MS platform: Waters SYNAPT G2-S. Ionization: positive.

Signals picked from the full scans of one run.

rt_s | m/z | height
588 | 664.682 | 4.3e3
588 | 825.634 | 3.8e3
588 | 826.636 | 3.4e3
588 | 786.703 | 1.9e3
591 | 370.753 | 1.2e4
591 | 566.705 | 9.7e3
591 | 316.785 | 9.0e3
591 | 468.729 | 8.9e3
591 | 414.761 | 8.7e3
591 | 746.628 | 8.4e3
591 | 512.737 | 7.8e3
591 | 748.625 | 6.9e3
591 | 550.674 | 6.1e3
591 | 648.652 | 6.1e3
591 | 568.704 | 5.8e3
591 | 372.751 | 5.0e3
591 | 470.727 | 4.8e3
591 | 552.672 | 4.0e3
591 | 606.641 | 3.9e3
591 | 650.649 | 3.7e3
591 | 704.616 | 3.6e3
591 | 788.558 | 3.5e3
591 | 706.616 | 3.3e3
591 | 688.586 | 2.7e3
591 | 608.639 | 2.4e3
591 | 570.701 | 1.7e3
596 | 132.077 | 1.0e4
596 | 817.368 | 7.8e3
596 | 454.696 | 7.4e3
596 | 590.609 | 6.9e3
596 | 508.664 | 4.6e3
596 | 592.607 | 4.5e3
596 | 359.991 | 4.4e3
596 | 510.661 | 3.3e3
596 | 171.076 | 1.8e3
600 | 302.159 | 1.2e4
600 | 288.227 | 7.4e3
600 | 102.091 | 7.2e3
600 | 189.123 | 3.9e3
600 | 118.086 | 3.0e3
600 | 781.143 | 2.1e3
600 | 705.138 | 1.7e3
600 | 361.365 | 1.6e3
600 | 514.533 | 1.3e3
604 | 371.041 | 1.2e4
604 | 369.248 | 9.1e3
604 | 262.128 | 5.1e3
604 | 171.149 | 3.4e3
604 | 381.250 | 3.0e3
604 | 322.035 | 2.6e3
604 | 188.176 | 2.6e3
604 | 241.154 | 2.4e3
604 | 100.076 | 2.4e3
604 | 283.061 | 1.8e3
604 | 321.130 | 1.7e3
604 | 409.183 | 1.5e3
604 | 365.156 | 1.5e3
604 | 458.470 | 1.3e3
609 | 754.778 | 7.9e3
609 | 307.043 | 2.4e3
609 | 713.282 | 2.2e3
609 | 358.184 | 2.0e3
609 | 409.281 | 1.4e3
609 | 838.340 | 1.2e3
612 | 230.096 | 2.2e3
612 | 701.405 | 1.3e3
617 | 585.138 | 7.2e3
617 | 785.369 | 5.9e3
617 | 102.055 | 3.9e3
617 | 534.293 | 3.0e3
617 | 736.304 | 2.3e3
617 | 527.244 | 1.2e3
621 | 236.079 | 1.2e4
621 | 678.288 | 6.1e3
621 | 234.097 | 4.2e3
621 | 216.087 | 3.8e3
621 | 124.087 | 3.5e3
621 | 279.686 | 3.1e3
621 | 290.063 | 2.8e3
621 | 801.395 | 2.8e3
621 | 268.051 | 2.6e3
621 | 170.092 | 2.6e3
621 | 817.326 | 2.6e3
621 | 357.249 | 2.2e3
621 | 186.106 | 2.1e3
621 | 184.090 | 2.0e3
621 | 429.086 | 1.7e3
621 | 434.740 | 1.7e3
621 | 612.180 | 1.6e3
626 | 283.122 | 5.2e3
626 | 246.181 | 4.4e3
626 | 610.181 | 3.8e3
626 | 538.206 | 3.0e3
626 | 835.240 | 2.8e3
626 | 682.384 | 2.6e3
626 | 265.112 | 2.6e3
626 | 611.183 | 2.4e3
626 | 122.071 | 2.0e3
630 | 689.340 | 7.4e3
630 | 310.081 | 2.4e3
